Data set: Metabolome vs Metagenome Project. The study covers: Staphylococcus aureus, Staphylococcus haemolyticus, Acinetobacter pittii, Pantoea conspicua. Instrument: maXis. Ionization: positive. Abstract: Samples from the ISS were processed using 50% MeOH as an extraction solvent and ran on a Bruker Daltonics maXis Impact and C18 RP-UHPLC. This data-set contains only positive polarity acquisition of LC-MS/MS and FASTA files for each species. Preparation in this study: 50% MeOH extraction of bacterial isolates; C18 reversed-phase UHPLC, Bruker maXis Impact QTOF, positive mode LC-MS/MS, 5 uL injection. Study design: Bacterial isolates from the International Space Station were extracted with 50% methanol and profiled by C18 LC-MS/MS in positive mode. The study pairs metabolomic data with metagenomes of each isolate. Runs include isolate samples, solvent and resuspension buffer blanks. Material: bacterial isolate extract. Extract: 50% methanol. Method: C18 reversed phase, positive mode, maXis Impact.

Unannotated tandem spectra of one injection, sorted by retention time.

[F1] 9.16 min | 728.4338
>70%: [728.4325]
30-70%: [194.9825]
10-30%: [726.4017, 725.4150, 724.9073, 696.3497, 591.4908, 537.4412, 525.6561, 496.2897, 467.0823, 371.2887, 322.6706, 322.2850, 249.1297, 244.1599, 175.0946, 173.0829, 153.0954, 133.0765, 115.0687, 80.0477]

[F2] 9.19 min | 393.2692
>70%: [393.2692]
30-70%: [149.0130]
10-30%: [281.1507]
<10%: [391.1714, 356.9583, 349.2113, 345.1777, 322.2025, 321.1400, 271.1966, 249.0884, 239.0455, 226.0750, 218.9556, 193.1139, 177.0429, 167.0223, 150.0179, 147.0674, 121.0219, 111.0371, 100.9661]

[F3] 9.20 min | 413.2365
>70%: [413.2369]
30-70%: [410.4407, 301.1200]
10-30%: [411.4467, 411.3497, 311.2027, 302.1177, 188.9996, 109.0913]
<10%: [410.5035, 343.1678, 319.1376, 297.2908, 261.7251, 246.0856, 211.1203, 206.1216, 197.0761, 171.0662, 143.0488, 107.0722, 101.0840]

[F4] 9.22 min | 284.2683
>70%: [284.2669]
10-30%: [267.2427, 266.2556, 253.2541, 214.1913, 214.0750, 209.1189, 197.1207, 197.0774, 192.0945, 171.0547, 169.1337, 169.0690, 136.0486, 135.1075, 125.0920, 121.0876, 105.0595, 100.1069, 97.0947, 81.0583]
<10%: [135.0913]

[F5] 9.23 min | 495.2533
>70%: [495.2529]
<10%: [493.2844, 477.4113, 450.7060, 414.1961, 396.8758, 381.2904, 372.1235, 331.1595, 329.0142, 309.2370, 298.1178, 280.1945, 269.0997, 255.9978, 245.1301, 194.9928, 174.0210, 151.0321, 116.0525, 95.0760, 80.9385]

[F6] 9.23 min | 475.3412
>70%: [475.3409]
30-70%: [361.1577]
10-30%: [473.2612, 419.4192, 417.2295, 363.1766, 362.1547, 305.1028, 250.0754, 249.0470, 248.7537, 225.0451, 166.0703, 109.0910]
<10%: [431.2653, 419.2157, 306.1052, 268.1516, 235.1195, 190.0338, 169.0286, 160.9974]

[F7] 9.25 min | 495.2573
>70%: [495.2572]
<10%: [493.1755, 492.3780, 492.2524, 385.1979, 383.1718, 355.1466, 331.1524, 322.8346, 299.2245, 267.0946, 233.0996, 226.9343, 226.0548, 214.9917, 206.9765, 191.0924, 184.8765, 174.1252, 121.0534, 109.0943, 95.0713]

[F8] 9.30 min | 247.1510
>70%: [124.0789]
10-30%: [165.1043, 148.0773, 136.0563, 97.0078]
<10%: [214.1111, 208.0892, 200.1206, 168.0783, 166.1048, 149.0827, 147.0859, 134.0350, 130.0241, 125.0866, 125.0628, 124.1109, 120.0738, 99.0370, 95.0772, 83.0544, 66.0545]

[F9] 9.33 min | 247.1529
>70%: [124.0804]
30-70%: [148.0810, 107.0547]
10-30%: [181.7827, 165.1060, 159.0747, 149.0803, 125.0813, 107.0822, 50.0509]
<10%: [205.0961, 189.1034, 177.1173, 163.0989, 151.0623, 137.0514, 130.8353, 120.0766, 119.8959, 108.1153, 108.0616, 55.9820]

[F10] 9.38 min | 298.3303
>70%: [298.3288]
10-30%: [241.1273, 197.1398, 177.1760, 129.0926, 95.0913]
<10%: [296.3183, 241.1767, 226.9683, 214.1356, 210.2378, 202.0972, 196.1412, 162.9995, 157.1293, 149.0376, 133.1078, 121.0761, 121.0321, 98.0727, 83.1031, 75.9737]

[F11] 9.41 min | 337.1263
>70%: [206.1390, 128.1172]
30-70%: [335.2375, 297.2159, 295.1835, 290.1366, 284.3236, 265.1693, 242.2617, 234.1495, 215.1610, 181.1358, 169.1144, 165.0773, 155.1026, 153.1380, 149.0644, 141.1338, 139.1194, 124.0914, 95.0914, 88.0819]

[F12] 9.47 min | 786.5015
>70%: [786.5010]
10-30%: [783.2371, 467.2847, 168.0999, 124.0735, 117.0835]
<10%: [783.7312, 783.1166, 707.4146, 621.3741, 619.3769, 613.4064, 612.8889, 525.8386, 416.2502, 389.2385, 313.1989, 255.1461, 233.1657, 194.9940, 190.1165, 173.0948]

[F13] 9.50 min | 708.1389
>70%: [708.1371]
10-30%: [706.4404, 705.7618, 679.4382, 626.3340, 612.3770, 566.5032, 565.4981, 564.4816, 563.4739, 429.2607, 357.8636, 357.0532, 299.2465, 291.2029, 285.2295, 267.8434, 233.1638, 223.0622, 194.9987, 157.1198, 80.0527]

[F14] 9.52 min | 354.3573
>70%: [354.3577]
30-70%: [284.2834]
10-30%: [88.0695]
<10%: [298.9369, 285.2926, 283.1449, 262.0707, 256.2560, 255.1339, 253.1627, 231.1917, 230.1324, 186.2154, 161.0813, 153.1138, 107.0466, 95.0828, 93.8925, 93.0658, 85.0938, 83.0505, 82.9437]

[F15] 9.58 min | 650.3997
>70%: [509.3957]
30-70%: [510.4029]
10-30%: [648.8672, 648.6654, 647.3579, 511.4055, 503.2335, 409.2072, 389.8076, 264.1449, 246.0601, 226.0151, 184.8657, 166.1219, 97.0896, 95.0733, 81.0586]
<10%: [358.1692, 255.2240, 124.0624, 111.1027, 89.0469]

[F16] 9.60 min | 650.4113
>70%: [509.4039]
30-70%: [510.4120]
10-30%: [648.2936, 511.4158, 506.2034, 411.2317, 285.2088, 193.1732, 137.1205, 133.0725, 109.0939, 95.0740]
<10%: [582.7599, 424.7730, 381.2202, 240.8631, 221.1167, 173.0807, 152.1872, 117.0847, 110.1065, 81.0636]

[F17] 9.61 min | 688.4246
>70%: [547.4167, 299.2275]
30-70%: [685.3603, 353.2263]
10-30%: [686.3680, 590.0044, 549.4286, 548.4249, 511.0497, 467.7744, 380.1963, 300.2407, 280.2364, 269.9056, 231.1887, 197.1052, 168.1191, 165.1476, 165.0659, 120.9623, 109.0910, 95.0740]

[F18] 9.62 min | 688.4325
>70%: [547.4266, 299.2329]
30-70%: [549.4360, 117.0813]
10-30%: [685.9909, 685.9092, 685.3858, 670.4075, 548.4222, 438.2586, 376.2073, 353.2534, 342.1940, 300.2352, 268.2436, 233.1298, 231.1944, 195.1587, 194.9895, 110.0995, 109.0860, 95.0740]

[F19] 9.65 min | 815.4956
>70%: [815.4878]
30-70%: [117.0810]
10-30%: [812.4698, 796.5137, 554.3256, 525.8217, 493.2755, 455.9355, 438.7452, 351.2158, 313.1691, 273.1689, 233.1565, 199.0807, 174.0228, 168.0972, 164.0877, 157.1101, 157.0882, 150.0806, 146.0901, 116.0778]

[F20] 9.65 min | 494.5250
>70%: [494.5221]
10-30%: [492.2706, 491.3098, 480.0498, 455.2752, 308.7594]
<10%: [453.2865, 372.2594, 368.7851, 351.2066, 304.7972, 271.1097, 270.2921, 253.0649, 242.2881, 239.0654, 237.8958, 207.0717, 195.9979, 184.8739, 165.9712, 137.0574]

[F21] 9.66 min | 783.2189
>70%: [783.2158]
30-70%: [641.8929, 554.8281, 554.3235, 467.7881, 168.0954, 157.0894, 146.0820, 102.0582]
10-30%: [779.9735, 728.4559, 699.9584, 679.4109, 641.3749, 612.8547, 612.3668, 525.3191, 503.2690, 467.2626, 233.1510, 186.1151, 175.1194]

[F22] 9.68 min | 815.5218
>70%: [815.5240]
10-30%: [554.3450, 409.2373, 377.2210, 332.1931, 203.1414, 186.1157, 168.1017, 146.0870, 124.0796, 117.0841]
<10%: [813.6484, 765.8944, 699.4532, 505.2967, 435.2704, 415.9271, 380.7267, 313.1750, 247.8137, 175.1205, 157.0987]

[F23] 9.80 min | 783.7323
>70%: [783.7375, 554.3443, 447.2711, 409.2352, 380.2314, 117.0869]
30-70%: [758.4549, 729.4700, 728.9437, 612.8866, 583.3594, 488.3008, 467.2783, 396.9055, 389.2379, 387.2081, 313.1747, 175.1266, 153.0931, 146.0841, 131.0872, 124.0736]

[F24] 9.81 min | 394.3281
>70%: [394.3273]
10-30%: [134.0900]
<10%: [392.2502, 392.2053, 389.6639, 380.2255, 379.2920, 347.2055, 323.2468, 322.2379, 313.1962, 253.1676, 234.1284, 210.1156, 158.9595, 135.0933, 131.9551, 127.0306, 107.0604, 106.0580, 91.0968, 80.9386]

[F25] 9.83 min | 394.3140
>70%: [394.3142]
10-30%: [134.0858]
<10%: [356.2247, 355.2213, 349.1995, 324.2373, 323.2333, 322.2270, 283.7437, 282.1980, 251.1443, 206.0989, 136.0885, 135.0882, 133.0792]

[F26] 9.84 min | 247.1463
>70%: [124.0766]
10-30%: [165.0997, 149.0746, 148.0946, 148.0722, 145.0478, 107.0525]
<10%: [245.1889, 206.0824, 204.0527, 170.0857, 162.0907, 160.0824, 154.0561, 152.0493, 149.0565, 132.1242, 122.0594, 105.0607, 104.1153, 85.0336, 71.0812]

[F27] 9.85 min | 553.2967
>70%: [497.2367]
30-70%: [550.5840]
10-30%: [551.5797, 551.3093, 550.6387, 498.2412, 480.2528, 442.1806, 441.1805, 441.1446, 314.2666, 300.2943, 299.2652, 272.2358, 271.1185, 239.0430, 226.0129, 220.9876, 164.0198, 137.0500, 102.0647, 80.9447]

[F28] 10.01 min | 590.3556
>70%: [590.3520]
10-30%: [588.3809, 548.3741, 545.3199, 526.3213, 525.3231, 476.0276, 380.2196, 351.2233, 327.2815, 307.2155, 190.8962, 184.8759, 164.9161, 140.0555]
<10%: [544.8300, 426.0815, 329.1218, 301.1380, 259.9845, 248.1915, 174.0270]

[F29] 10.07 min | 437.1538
>70%: [437.1499]
30-70%: [242.2625]
10-30%: [402.1915, 393.2284, 323.2449, 315.2218, 276.0602, 263.0554, 233.0602, 228.0378, 215.0035, 213.0811, 212.1797, 197.1469, 193.0736, 184.8697, 169.0869, 163.1330, 120.0304, 119.0741, 102.1417, 93.0592]

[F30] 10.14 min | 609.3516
>70%: [609.3509]
10-30%: [606.6715, 602.5876, 583.3278, 566.4131, 526.3026, 500.2737, 496.3289, 493.0748, 471.1782, 445.0024, 442.0304, 401.9616, 387.1982, 377.1683, 342.1858, 331.1743, 269.1882, 233.1519, 229.0572, 173.0879, 115.0633]

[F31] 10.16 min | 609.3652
>70%: [609.3623]
10-30%: [590.2859, 566.2759, 561.3187, 555.8371, 545.0916, 506.6514, 438.7460, 407.7278, 399.2229, 389.2374, 375.1774, 342.1952, 337.8186, 286.7965, 273.1536, 255.0365, 207.0323, 185.0960, 180.9117, 117.0815, 101.0537]

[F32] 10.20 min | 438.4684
>70%: [438.4687]
10-30%: [101.0639]
<10%: [426.8741, 393.2173, 327.2072, 322.1308, 321.7705, 313.2695, 303.1013, 295.1385, 295.0667, 263.1869, 263.0749, 230.2274, 214.2365, 207.0900, 204.1341, 202.2043, 187.0869, 144.0692, 138.0467, 85.0949]

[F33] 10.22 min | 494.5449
>70%: [494.5436]
30-70%: [184.8832]
10-30%: [492.4171, 492.2773, 491.2725, 435.1828, 418.8223, 353.8584, 341.2402, 298.1161, 284.7998, 255.0197, 253.1122, 233.0634, 229.0567, 221.0025, 201.1014, 193.0341, 182.0694, 170.0226, 138.0502, 136.0589]

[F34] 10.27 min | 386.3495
>70%: [386.3492]
10-30%: [384.3302]
<10%: [384.2536, 371.3390, 302.7631, 248.8548, 218.1623, 215.0930, 206.2011, 201.2554, 191.1950, 190.9064, 189.0214, 188.1178, 182.9056, 174.0439, 148.1144, 147.1151, 132.0675, 123.0825, 116.1153, 107.0865]

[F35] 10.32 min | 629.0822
>70%: [629.0847]
30-70%: [563.3661]
10-30%: [606.3044, 584.3621, 566.3337, 533.0365, 511.1665, 409.7579, 380.7538, 332.1992, 313.0133, 311.2011, 295.0395, 281.0958, 250.1705, 234.1788, 223.0790, 196.0171, 186.1364, 185.1099, 117.0833, 97.0593]

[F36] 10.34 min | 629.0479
>70%: [629.0479]
10-30%: [554.3184, 545.3037, 525.3220, 447.2546, 393.7117, 381.2181, 371.2256, 360.2002, 147.0943, 146.0762, 140.0609, 124.0722]
<10%: [626.3663, 603.3627, 525.8172, 497.2906, 488.2994, 438.2491, 400.2189, 313.1681, 175.1173]

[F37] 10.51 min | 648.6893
>70%: [648.6907]
30-70%: [643.7217, 608.3434, 525.2969, 497.2665, 467.2509, 438.2357, 409.2092, 387.1846, 380.2093, 351.1859]
10-30%: [594.2707, 587.0435, 563.3025, 549.2528, 505.2770, 499.5050, 429.7183, 410.7427, 408.2161, 244.1469, 146.0774]

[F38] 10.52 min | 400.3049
>70%: [400.3050]
10-30%: [353.1817, 174.0169]
<10%: [398.2883, 398.1822, 356.1466, 355.2169, 355.1416, 354.2023, 343.1882, 339.7879, 313.1681, 309.1474, 295.0781, 255.1853, 247.1678, 233.1543, 216.9597, 209.0429, 137.0415, 112.0345, 107.0725]

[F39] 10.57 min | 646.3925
>70%: [582.8486, 496.2888, 438.2625, 429.2314, 408.2208, 331.1730, 220.9888, 186.1087, 117.0782]
30-70%: [546.8251, 516.2867, 467.2795, 438.7736, 435.2488, 432.2928, 416.2349, 399.8765, 380.7177, 380.1906, 377.2152, 360.4341, 215.1211]

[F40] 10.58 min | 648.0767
>70%: [648.0703]
10-30%: [438.2692, 380.7340, 157.0944]
<10%: [642.0346, 641.4001, 632.4200, 586.9318, 583.3446, 563.3570, 554.3571, 524.3126, 505.3082, 496.2983, 487.3079, 467.8784, 467.2891, 454.9447, 380.2253, 313.1933, 175.1270, 175.0245]

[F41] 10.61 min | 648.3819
>70%: [648.3796]
10-30%: [583.3466, 574.3358, 563.3221, 554.3244, 525.3088, 506.3016, 505.2788, 467.2653, 438.2470, 415.9029, 409.2346, 389.2165, 331.1844, 175.0997, 157.0937, 144.0645, 79.0029]
<10%: [621.3416, 584.8329, 342.6944, 177.1007]

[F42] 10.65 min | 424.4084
>70%: [424.4123]
10-30%: [200.1852, 90.9687]
<10%: [379.1435, 377.2068, 359.2268, 341.1348, 330.0611, 312.3019, 288.1364, 271.1043, 270.2589, 255.0798, 241.0302, 231.0410, 213.0875, 175.0901, 173.1595, 162.9809, 148.0641, 140.0388, 96.9108]

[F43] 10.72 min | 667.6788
>70%: [667.6827]
10-30%: [573.5428, 558.2837, 503.5818, 438.2211]
<10%: [613.7896, 613.3220, 553.2415, 509.2628, 496.2928, 489.5099, 467.9091, 435.2080, 419.8818, 319.0115, 253.7827, 230.1088, 210.9929, 168.0959, 146.0804, 124.0548, 99.0671]

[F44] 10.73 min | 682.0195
>70%: [682.0239]
30-70%: [496.7668, 409.2065, 342.1640, 273.1415, 177.0846, 175.1050]
10-30%: [670.3441, 563.2969, 525.2690, 499.2553, 468.5672, 467.2403, 417.1654, 416.2078, 409.6982, 354.1248, 331.1534, 321.6798, 302.1455, 291.1866, 209.1001]

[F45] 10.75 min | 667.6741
>70%: [667.6724]
10-30%: [554.2733, 409.1906, 380.1668, 331.1581, 313.1410, 157.0900, 117.0711]
<10%: [666.0839, 562.9319, 525.7650, 523.2305, 505.2426, 467.2466, 429.1966, 422.6758, 415.8624, 390.8387, 380.6765, 373.1744, 371.6783, 371.1809]

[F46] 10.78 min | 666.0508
>70%: [447.2329]
30-70%: [663.5932, 663.3428, 663.1180, 627.4865, 622.5417, 622.3395, 583.8226, 563.3097, 525.2921, 496.2588, 447.2635, 438.2310, 429.2317, 390.1915, 313.1581, 261.1104, 234.1136, 186.0808, 158.0724, 124.0653, 99.0673]

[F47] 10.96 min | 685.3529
>70%: [685.3498]
10-30%: [505.2684, 175.1101]
<10%: [609.5543, 554.2935, 531.2568, 525.2745, 518.8043, 487.2521, 467.2496, 460.2516, 447.2486, 438.7334, 426.2224, 385.1095, 371.1950, 357.7191, 351.6964, 344.6814, 197.0891, 186.1090, 117.0787]

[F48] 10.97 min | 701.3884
>70%: [701.3882]
30-70%: [699.3752, 698.9854, 688.6965, 682.5391, 621.3493, 563.3027, 525.7729, 496.2811, 467.2467, 460.7642, 454.9222, 403.2348, 402.1977, 354.1639, 342.1786, 335.6699, 179.8306, 158.9442, 157.1000, 131.0726, 117.0764]

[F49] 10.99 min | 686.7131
>70%: [686.7153]
10-30%: [641.3696, 467.2478]
<10%: [679.3745, 670.8746, 661.3606, 583.8114, 563.3104, 554.3085, 545.2911, 525.2904, 496.2576, 447.2426, 409.7170, 389.2000, 371.1928, 351.1785, 313.1583, 279.1389, 206.1204, 175.1076, 117.0739]

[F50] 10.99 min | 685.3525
>70%: [685.3506]
10-30%: [683.3477, 682.3783, 679.3774, 670.3586, 564.3091, 561.3537, 535.9471, 505.2645, 493.7610, 447.2363, 445.2198, 437.7758, 410.7842, 409.2207, 389.2056, 380.6929, 358.2064, 313.1637, 255.1206, 233.1437, 215.1138]

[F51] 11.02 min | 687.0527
>70%: [687.0543]
10-30%: [685.3590]
<10%: [684.5334, 680.3921, 670.8926, 670.3685, 645.7089, 621.3375, 612.3415, 584.3381, 583.8291, 467.2565, 449.9123, 447.2351, 438.2379, 409.2079, 390.2165, 389.2060, 342.1747, 292.1562, 244.1425, 186.1031]

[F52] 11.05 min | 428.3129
>70%: [428.3125]
10-30%: [158.9376]
<10%: [426.2152, 424.1936, 422.3124, 414.0972, 412.9816, 412.2895, 377.2292, 367.1858, 313.1281, 273.1655, 260.0636, 242.1160, 241.0038, 213.9672, 193.0027, 192.9732, 162.9725, 157.0587, 143.0660, 90.9591]

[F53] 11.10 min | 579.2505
>70%: [579.2521]
10-30%: [444.9865, 412.2312, 393.0749, 327.1724, 290.9708, 233.0993, 226.0249, 206.1632, 175.0073, 173.0014]
<10%: [577.0983, 494.1778, 445.0578, 413.0667, 411.0334, 371.9788, 327.1298, 275.0813, 246.0292, 226.9194, 208.9812]

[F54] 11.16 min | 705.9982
>70%: [705.9977]
10-30%: [704.3328, 703.5908, 703.3170, 612.7813, 583.2737, 525.2346, 518.4948, 496.2348, 467.1013, 445.1970, 438.1920, 435.5240, 422.1712, 389.1686, 388.0208, 380.1566, 343.1566, 331.1394, 313.1381, 175.0946, 158.9337]

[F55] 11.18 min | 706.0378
>70%: [706.0367]
10-30%: [704.3816, 704.1013, 703.8669, 703.6105, 702.8866, 699.3670, 691.3691, 667.3674, 632.3203, 603.3342, 525.2753, 503.2360, 496.2552, 467.2340, 465.8849, 439.2405, 416.1984, 400.1890, 389.2597, 168.0801, 118.0828]

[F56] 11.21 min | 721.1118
>70%: [721.1085]
10-30%: [718.6256, 717.0202, 699.9294, 699.4253, 670.8967, 640.7311, 536.6481, 525.3203, 380.2101, 378.0451, 248.8244]
<10%: [693.0104, 562.3265, 545.3220, 526.3368, 474.2871, 377.2107, 371.6984, 363.8719, 255.1448, 102.0588]

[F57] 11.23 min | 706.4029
>70%: [706.4024]
10-30%: [704.1422, 703.8754, 703.6364, 703.3752]
<10%: [704.3749, 703.1335, 641.8673, 621.3443, 611.3430, 563.3098, 496.2672, 429.2383, 389.2062, 371.6867, 351.1835, 313.1607, 215.1161, 186.1062, 175.1134, 146.0794, 117.0749]

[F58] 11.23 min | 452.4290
>70%: [452.4320]
10-30%: [315.1560, 228.2018, 217.0593, 201.1792, 102.0781]
<10%: [393.1108, 271.0904, 251.0773, 237.0696, 234.1222, 228.2347, 223.0808, 200.1797, 187.0467, 180.0449, 158.9401, 158.1316, 148.9597, 140.1347, 120.9796, 82.9414]

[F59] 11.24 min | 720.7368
>70%: [720.7348]
30-70%: [703.6562, 584.3495, 429.2300]
10-30%: [718.5725, 718.3888, 673.0569, 662.3372, 611.6700, 583.3356, 561.9673, 547.8868, 494.5837, 493.2863, 460.7284, 459.7519, 438.7251, 393.8442, 388.1801, 365.2269, 157.0837, 117.0764]

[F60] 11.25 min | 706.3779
>70%: [706.3755]
<10%: [704.4011, 704.3619, 704.1047, 703.6106, 703.3595, 699.3690, 679.3572, 670.3557, 576.8374, 563.2830, 525.2755, 438.2215, 409.7104, 389.1915, 380.7075, 380.1846, 351.1668, 344.1702, 255.1167, 157.0967, 115.0584]

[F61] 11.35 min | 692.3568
>70%: [621.3113, 496.2454, 466.7288, 380.1841, 117.0729]
30-70%: [689.5712, 672.0255, 599.7827, 583.9070, 583.8026, 537.2625, 482.2599, 467.2441, 447.2190, 438.2226, 393.8564, 354.9269, 351.6726, 220.9707, 192.9721, 124.0884, 107.9519]

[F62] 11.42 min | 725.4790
>70%: [725.4791]
10-30%: [706.8123, 681.9434, 681.4606, 679.4540, 563.3794, 554.8580, 497.8229, 483.9624, 467.3265, 467.2933, 455.3002, 447.2805, 409.2474, 389.2487, 387.2531, 333.7169, 244.1662, 233.1693, 229.1510, 226.9518, 179.1017]

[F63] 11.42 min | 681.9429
>70%: [681.9494, 670.9483, 652.4303, 473.5452, 447.2899, 177.1086]
30-70%: [679.4538, 670.4438, 667.1771, 650.4312, 621.4061, 543.3459, 525.8346, 515.0548, 409.7516, 245.9915, 244.1523, 233.1678, 221.0182, 175.0319, 168.1073, 102.0639]
